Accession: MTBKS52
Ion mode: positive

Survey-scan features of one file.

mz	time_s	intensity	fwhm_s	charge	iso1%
115.972	727	2.1e1	5	-	-
112.521	728	2.5e1	23	-	-
158.004	728	2.7e1	10	-	-
140.996	730	1.6e1	6	-	-
145.956	731	1.5e1	4	-	-
140.962	731	8.1e0	7	-	-
139.992	731	4.3e1	14	-	-
579.257	732	6.5e1	6	1	27
143.960	732	3.5e1	4	-	-
130.013	732	1.3e1	4	-	-
597.258	732	2.8e1	3	-	-
100.018	732	1.1e1	9	-	-
165.987	732	1.1e1	4	-	-
141.000	733	1.9e1	9	-	-
101.513	733	9.1e0	6	-	-
499.288	733	9.1e0	4	-	-
158.966	734	4.5e1	18	-	-
111.523	734	3.2e1	27	-	-
433.212	734	1.9e1	7	-	-
130.975	734	1.5e1	9	-	-
101.080	734	1.0e1	4	-	-
295.222	734	9.3e0	4	-	-
523.319	735	5.9e1	6	-	-
113.023	736	2.0e1	7	-	-
110.024	736	2.4e1	6	-	-
158.005	736	1.8e1	3	-	-
137.970	736	1.0e1	5	-	-
130.969	737	1.6e1	5	-	-
101.077	737	1.2e1	3	-	-
154.991	738	1.5e1	5	-	-
117.963	739	1.2e1	8	-	-
143.961	740	3.2e1	8	-	-
125.974	740	9.5e0	6	-	-
101.514	740	1.0e1	3	-	-
110.022	742	3.6e1	5	-	-
335.243	742	2.5e1	5	-	-
112.966	742	1.0e1	3	-	-
140.963	743	9.6e0	3	-	-
241.882	743	1.5e1	12	-	-
335.248	745	4.4e1	3	-	-
128.954	745	1.5e1	6	-	-
245.871	745	9.1e0	4	-	-
223.980	746	1.5e1	8	-	-
100.015	746	1.3e1	8	-	-
115.970	748	3.0e1	19	-	-
112.522	748	2.2e1	17	-	-
480.278	748	2.9e1	5	-	-
243.883	748	1.4e1	4	-	-
182.962	749	3.0e1	11	-	-
130.972	749	1.2e1	6	-	-
335.238	750	1.0e1	4	-	-
137.970	750	1.6e1	7	-	-
101.080	750	1.2e1	11	-	-
153.984	750	9.1e0	5	-	-
111.986	751	1.1e1	6	-	-
125.969	751	1.0e1	3	-	-
154.971	752	1.8e1	4	-	-
112.967	752	8.1e0	3	-	-
113.019	753	2.0e1	18	-	-
114.021	754	1.0e1	5	-	-
101.515	754	1.0e1	11	-	-
149.026	755	3.9e1	7	-	-
128.954	755	1.4e1	7	-	-
205.097	755	8.1e0	6	-	-
284.911	756	9.1e0	3	-	-
111.988	756	8.1e0	3	-	-
223.989	757	1.7e1	8	-	-
117.963	757	1.2e1	14	-	-
100.020	758	1.1e1	5	-	-
313.882	758	9.1e0	5	-	-
158.964	761	4.6e1	15	-	-
243.879	761	1.6e1	5	-	-
130.976	761	1.0e1	3	-	-
184.986	762	5.3e1	14	-	-
340.351	762	1.0e1	4	-	-
182.188	762	8.1e0	5	-	-
165.989	763	1.4e1	8	-	-
139.992	763	5.9e1	37	-	-
101.015	763	8.2e0	5	-	-
115.971	764	2.5e1	7	-	-
110.023	764	2.8e1	32	-	-
335.244	764	1.1e1	3	-	-
223.981	765	1.8e1	5	-	-
101.079	765	1.4e1	4	-	-
113.021	766	2.2e1	16	-	-
128.955	768	1.4e1	8	-	-
112.519	769	2.2e1	7	-	-
149.026	769	1.9e1	7	-	-
112.523	769	2.3e1	7	-	-
130.970	770	1.1e1	3	-	-
115.969	770	2.7e1	6	-	-
142.989	770	1.2e1	5	-	-
113.970	771	3.1e1	20	-	-
144.986	771	1.4e1	3	-	-
113.019	771	2.2e1	2	-	-
165.988	772	1.9e1	5	-	-
159.969	772	8.1e0	4	-	-
335.252	772	1.4e1	4	-	-
149.028	772	1.2e1	2	-	-
101.509	772	8.1e0	2	-	-
284.893	772	7.6e0	4	-	-
145.956	773	1.4e1	4	-	-
339.145	773	8.1e0	4	-	-
158.965	773	3.5e1	5	-	-
223.983	773	1.8e1	3	-	-
489.232	774	1.2e1	5	-	-
130.970	774	9.1e0	3	-	-
117.965	775	1.5e1	5	-	-
142.992	775	1.6e1	6	-	-
145.951	775	1.5e1	5	-	-
565.167	776	2.1e1	5	-	-
140.997	776	3.3e1	21	-	-
562.170	776	8.5e0	3	-	-
531.239	777	4.8e1	7	-	-
509.260	777	4.7e1	8	-	-
186.978	777	2.7e1	6	-	-
101.076	777	1.5e1	14	-	-
100.017	777	1.4e1	19	-	-
182.965	777	2.8e1	8	-	-
546.276	777	1.1e1	4	-	-
140.957	777	9.0e0	4	-	-
113.019	778	2.7e1	15	-	-
491.251	778	3.6e1	4	-	-
137.969	778	1.0e1	4	-	-
144.983	778	9.0e0	4	-	-
532.239	779	1.1e1	6	-	-
338.259	779	4.2e1	5	-	-
223.989	779	1.9e1	18	-	-
142.999	779	1.0e1	4	-	-
101.014	779	1.0e1	4	-	-
665.090	779	7.4e0	6	-	-
895.433	780	6.2e1	5	-	-
873.457	780	4.9e1	4	1	58
890.474	780	3.1e1	6	1	61
711.415	780	5.1e1	5	-	-
158.966	780	3.1e1	6	-	-
545.343	780	8.1e0	4	-	-
693.394	781	9.1e0	4	-	-
465.202	781	4.5e1	6	-	-
112.520	781	2.4e1	3	-	-
313.902	781	1.6e1	3	-	-
660.327	781	1.0e1	6	-	-
158.004	782	2.2e1	13	-	-
184.984	782	4.8e1	8	-	-
143.964	782	4.3e1	24	-	-
100.015	782	1.2e1	5	-	-
182.962	783	2.4e1	3	-	-
114.022	783	9.1e0	6	-	-
110.022	784	2.6e1	11	-	-
128.959	785	1.0e1	5	-	-
182.964	785	3.2e1	6	-	-
130.970	785	8.1e0	6	-	-
184.986	786	4.7e1	16	-	-
241.884	786	1.7e1	5	-	-
156.994	786	1.2e1	5	-	-
149.956	786	7.4e0	3	-	-
112.522	786	3.1e1	14	-	-
101.015	786	8.7e0	7	-	-
890.488	787	3.6e1	3	-	-
465.193	787	3.5e1	6	-	-
145.956	787	1.9e1	3	-	-
137.969	787	1.8e1	8	-	-
138.983	787	1.3e1	8	-	-
335.129	787	9.1e0	5	-	-
550.387	787	1.7e1	4	-	-
128.955	787	1.2e1	5	-	-
117.965	788	1.4e1	6	-	-
243.881	788	2.5e1	3	-	-
101.077	788	1.9e1	25	-	-
113.968	789	1.9e1	4	-	-
115.970	790	2.6e1	19	-	-
114.019	790	9.1e0	4	-	-
101.508	790	7.1e0	6	-	-
245.876	791	1.1e1	5	-	-
158.964	792	3.1e1	12	-	-
142.992	792	1.4e1	6	-	-
144.983	792	1.1e1	5	-	-
130.012	792	1.1e1	8	-	-
256.901	793	1.0e1	4	-	-
591.068	795	1.0e1	4	-	-
284.905	795	1.9e1	4	-	-
223.987	795	1.8e1	7	-	-
145.957	795	1.7e1	6	-	-
141.000	796	3.2e1	12	-	-
182.964	796	2.9e1	3	-	-
354.914	796	8.1e0	4	-	-
101.018	796	7.9e0	3	-	-
158.000	797	1.4e1	3	-	-
117.969	797	1.2e1	4	-	-
128.956	798	9.1e0	4	-	-
184.985	798	5.1e1	18	-	-
112.522	798	3.4e1	7	-	-
100.512	799	4.9e1	4	-	-
293.868	799	8.1e0	5	-	-
417.227	799	3.4e1	3	-	-
117.963	801	1.2e1	10	-	-
243.877	801	2.9e1	8	-	-
457.211	801	1.6e1	3	-	-
113.963	801	1.4e1	4	-	-
284.895	801	1.4e1	4	-	-
493.142	801	1.0e1	3	-	-
100.017	802	1.5e1	6	-	-
144.988	803	8.1e0	4	-	-
417.225	803	3.1e1	6	-	-
138.983	804	1.1e1	9	-	-
100.967	804	8.1e0	4	-	-
223.984	804	2.0e1	3	-	-
245.873	804	1.6e1	4	-	-
114.018	805	1.0e1	11	-	-
158.968	806	2.8e1	5	-	-
839.429	806	1.3e1	4	-	-
140.998	807	3.6e1	11	-	-
241.882	807	1.8e1	2	-	-
158.003	807	1.1e1	4	-	-
115.968	807	2.5e1	10	-	-
101.513	807	1.2e1	10	-	-
435.240	807	1.1e1	3	-	-
137.967	808	1.2e1	4	-	-
101.972	808	9.1e0	4	-	-
286.895	808	7.1e0	3	-	-
101.081	809	1.5e1	5	-	-
100.020	809	1.4e1	5	-	-
223.978	809	2.2e1	4	-	-
154.975	810	1.5e1	4	-	-
142.994	810	1.3e1	2	-	-
102.132	810	8.1e0	4	-	-
112.522	810	2.9e1	10	-	-
639.077	810	1.5e1	4	-	-
111.125	810	1.1e1	7	-	-
145.956	811	2.2e1	13	-	-
144.985	811	1.1e1	4	-	-
140.956	811	8.4e0	5	-	-
290.600	812	3.5e1	3	1	29
536.149	812	2.0e1	3	-	-
184.987	812	5.4e1	10	-	-
484.238	812	2.4e1	6	-	-
113.970	812	2.0e1	19	-	-
425.188	812	1.1e1	3	-	-
539.659	813	1.3e1	4	-	-
182.962	813	4.0e1	7	-	-
337.256	813	3.6e1	4	-	-
491.259	813	2.9e1	5	-	-
292.093	813	9.1e0	6	-	-
509.260	814	2.8e1	4	-	-
271.582	814	1.1e1	6	-	-
149.031	814	1.1e1	4	-	-
682.081	814	1.0e1	4	-	-
112.520	814	2.8e1	8	-	-
304.964	814	2.8e1	15	-	-
101.010	814	8.5e0	6	-	-
184.983	815	5.9e1	12	-	-
473.241	815	2.2e1	5	-	-
713.137	815	1.6e1	6	-	-
290.602	815	5.6e1	6	-	-
537.161	815	4.3e1	6	-	-
578.169	815	2.9e1	6	-	-
291.601	815	2.3e1	4	-	-
640.090	815	1.8e1	6	-	-
245.872	815	1.7e1	6	-	-
289.599	815	1.0e1	5	-	-
101.516	815	9.8e0	4	-	-
337.261	816	3.5e1	6	-	-
1021.372	816	3.3e1	9	1	58
243.882	816	2.3e1	6	-	-
711.139	816	2.1e1	5	-	-
143.964	816	4.9e1	32	-	-
115.971	816	4.2e1	18	-	-
141.985	816	3.7e1	6	-	-
987.436	816	3.2e1	6	-	-
536.150	816	3.0e1	5	-	-
158.971	816	2.3e1	4	-	-
101.078	816	1.9e1	7	-	-
641.067	816	1.6e1	6	-	-
839.440	816	1.4e1	6	-	-
780.268	816	1.0e1	5	-	-
989.433	816	8.1e0	7	-	-
1019.374	817	1.2e1	5	-	-
271.086	817	3.5e1	9	-	-
711.153	817	2.9e1	5	-	-
1023.383	817	2.1e1	3	-	-
269.091	817	1.3e1	5	-	-
128.951	817	8.1e0	6	-	-
182.967	818	3.0e1	9	-	-
117.963	818	1.1e1	3	-	-
1009.429	818	1.0e1	5	-	-
507.221	818	2.1e1	5	-	-
100.016	818	1.6e1	9	-	-
541.158	819	6.4e1	3	-	-
140.994	819	2.8e1	6	-	-
685.084	819	1.3e1	4	-	-
448.227	819	5.8e1	5	-	-
158.963	819	2.1e1	4	-	-
687.063	820	1.4e1	7	-	-
701.066	820	7.6e0	3	-	-
491.139	820	8.1e0	3	-	-
141.959	821	2.6e1	4	-	-
142.993	821	1.9e1	5	-	-
537.160	822	2.2e1	2	-	-
101.014	822	8.1e0	8	-	-
141.001	822	3.5e1	4	-	-
186.980	822	3.2e1	7	-	-
115.969	822	2.2e1	8	-	-
417.217	823	1.7e1	6	-	-
141.987	823	4.0e1	5	-	-
101.512	823	1.3e1	6	-	-
112.519	824	3.1e1	3	-	-
144.997	824	1.2e1	5	-	-
336.315	824	3.7e1	6	-	-
145.957	824	2.1e1	6	-	-
158.007	825	1.4e1	2	-	-
336.308	825	3.3e1	5	-	-
284.901	825	1.5e1	4	-	-
552.507	825	1.2e1	3	-	-
457.199	825	1.1e1	4	-	-
110.021	826	1.8e1	10	-	-
524.340	826	4.5e1	4	-	-
223.984	826	2.7e1	4	-	-
165.987	827	2.1e1	4	-	-
138.987	827	1.0e1	5	-	-
751.467	827	8.1e0	5	-	-
100.968	828	7.1e0	5	-	-
313.897	828	1.3e1	3	-	-
525.351	829	1.4e1	5	-	-
137.966	829	9.1e0	5	-	-
186.976	829	3.6e1	4	-	-
182.965	829	3.1e1	5	-	-
140.994	830	4.9e1	6	-	-
113.971	830	1.7e1	6	-	-
112.522	831	3.1e1	8	-	-
337.263	831	1.8e1	6	-	-
142.995	831	1.7e1	4	-	-
140.957	831	1.0e1	10	-	-
839.432	831	1.8e1	5	-	-
178.988	831	8.1e0	3	-	-
113.018	833	3.8e1	15	-	-
141.960	834	1.8e1	4	-	-
594.551	834	8.1e0	4	-	-
241.880	835	1.7e1	5	-	-
256.907	835	1.3e1	6	-	-
100.015	836	2.0e1	14	-	-
284.906	836	1.7e1	5	-	-
184.983	837	5.9e1	4	-	-
182.963	837	3.5e1	10	-	-
464.388	837	8.1e0	3	-	-
291.872	837	8.1e0	5	-	-
311.250	838	1.8e1	5	-	-
138.976	838	1.3e1	4	-	-
101.516	838	1.2e1	5	-	-
142.996	839	2.1e1	18	-	-
534.450	839	8.8e0	3	-	-
186.982	839	3.5e1	4	-	-
101.511	839	1.2e1	6	-	-
140.998	840	4.2e1	15	-	-
101.014	840	1.1e1	4	-	-
840.436	840	1.2e1	3	-	-
144.990	840	1.0e1	6	-	-
243.879	841	4.4e1	15	-	-
137.968	841	1.2e1	9	-	-
114.019	841	1.1e1	7	-	-
622.584	841	1.0e1	6	-	-
144.985	842	2.0e1	5	-	-
149.027	842	1.0e1	4	-	-
223.983	843	2.6e1	3	-	-
445.109	843	8.8e0	5	-	-
141.984	843	4.8e1	7	-	-
284.911	843	2.2e1	6	-	-
110.021	843	1.7e1	6	-	-
485.089	843	1.6e1	3	-	-
897.323	843	9.1e0	5	-	-
112.522	844	3.6e1	23	-	-
243.885	844	4.5e1	7	-	-
186.977	844	4.1e1	5	-	-
650.600	844	1.1e1	5	-	-
263.227	845	3.1e1	4	-	-
115.970	846	3.0e1	44	-	-
101.076	846	2.0e1	16	-	-
566.533	846	1.3e1	3	-	-
839.429	846	1.3e1	5	-	-
466.412	847	1.3e1	6	-	-
417.215	847	1.1e1	4	-	-
536.490	847	8.1e0	6	-	-
110.025	848	1.8e1	5	-	-
604.544	848	9.0e0	5	-	-
154.967	848	1.0e1	5	-	-
261.212	849	1.1e1	4	-	-
114.021	849	8.1e0	4	-	-
145.953	849	2.5e1	9	-	-
100.019	849	1.9e1	11	-	-
313.900	849	1.6e1	4	-	-
839.445	849	1.4e1	4	-	-
101.015	850	1.0e1	6	-	-
672.448	851	8.1e0	4	-	-
739.870	852	1.3e1	3	-	-
512.491	852	9.1e0	4	-	-
165.991	852	2.2e1	6	-	-
184.989	853	6.5e1	7	-	-
813.335	853	3.5e1	5	-	-
739.379	853	1.7e1	6	-	-
566.524	853	1.2e1	4	-	-
570.415	853	9.1e0	6	-	-
